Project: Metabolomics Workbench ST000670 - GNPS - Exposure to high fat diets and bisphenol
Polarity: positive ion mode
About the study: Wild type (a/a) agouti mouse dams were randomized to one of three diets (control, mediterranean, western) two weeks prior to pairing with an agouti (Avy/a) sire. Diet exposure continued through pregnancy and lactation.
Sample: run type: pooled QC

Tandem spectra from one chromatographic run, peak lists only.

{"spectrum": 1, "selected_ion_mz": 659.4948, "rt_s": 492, "mz_values": [262.2518,264.2679,610.5915,628.5999,646.5342,646.6109,659.4970], "intensity_values": [33,20,11,100,17,23,45]}

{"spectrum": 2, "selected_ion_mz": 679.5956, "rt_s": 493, "mz_values": [59.0626,341.3054,379.2859,627.5341,628.5983,645.5491,659.5020,662.5344,662.6033,679.5854], "intensity_values": [25,7,6,16,7,7,8,9,86,100]}

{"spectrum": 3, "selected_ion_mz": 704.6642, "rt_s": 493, "mz_values": [59.0628,184.0726,335.2241,369.3507,370.3525,662.6100,679.3603,679.5829,679.6529,704.6663], "intensity_values": [17,22,10,22,23,9,7,69,12,100]}

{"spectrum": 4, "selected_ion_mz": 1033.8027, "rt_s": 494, "mz_values": [184.0727,413.2649,643.5255,852.6794,1033.7972], "intensity_values": [7,9,30,100,11]}

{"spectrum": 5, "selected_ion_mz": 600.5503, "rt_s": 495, "mz_values": [221.1112,313.2722,327.2852,341.2961,415.2575,553.4572,565.5170,583.5123,589.4569,589.5322], "intensity_values": [5,7,10,5,6,100,82,7,50,42]}

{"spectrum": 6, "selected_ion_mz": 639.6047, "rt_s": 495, "mz_values": [339.2887,340.2921,341.3050,342.3080,553.4575,565.5141,604.5373], "intensity_values": [9,10,4,5,6,7,100]}

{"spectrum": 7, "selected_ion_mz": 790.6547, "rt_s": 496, "mz_values": [184.0725,491.3703,493.3850,517.3850,601.5244,604.5364,629.5481,646.5994,664.5787,678.5688], "intensity_values": [100,42,39,40,22,22,93,21,26,40]}

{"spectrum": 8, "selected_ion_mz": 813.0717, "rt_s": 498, "mz_values": [184.0728,264.2661,605.5399,622.6102,632.6336,640.6182,794.6830,795.6755], "intensity_values": [100,4,5,7,5,16,10,6]}

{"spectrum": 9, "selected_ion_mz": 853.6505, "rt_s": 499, "mz_values": [184.0729,185.0757,670.5883,794.5818,794.6846,812.6153,812.6782,813.6140,813.6833], "intensity_values": [73,7,6,48,7,15,5,13,100]}

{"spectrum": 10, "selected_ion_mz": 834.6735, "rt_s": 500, "mz_values": [184.0727,361.2728,474.3697,614.6202,632.6314,693.6177,782.5649,805.1364,805.6357,834.6705], "intensity_values": [5,4,4,4,7,4,27,3,2,100]}

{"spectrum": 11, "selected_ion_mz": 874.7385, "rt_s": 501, "mz_values": [184.0727,815.6967,816.7006,841.7111,874.7461], "intensity_values": [19,7,100,18,19]}

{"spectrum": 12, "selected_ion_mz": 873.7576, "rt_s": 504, "mz_values": [184.0726,655.6158,779.6104,815.6978,838.6803,873.7462], "intensity_values": [17,9,15,100,34,20]}
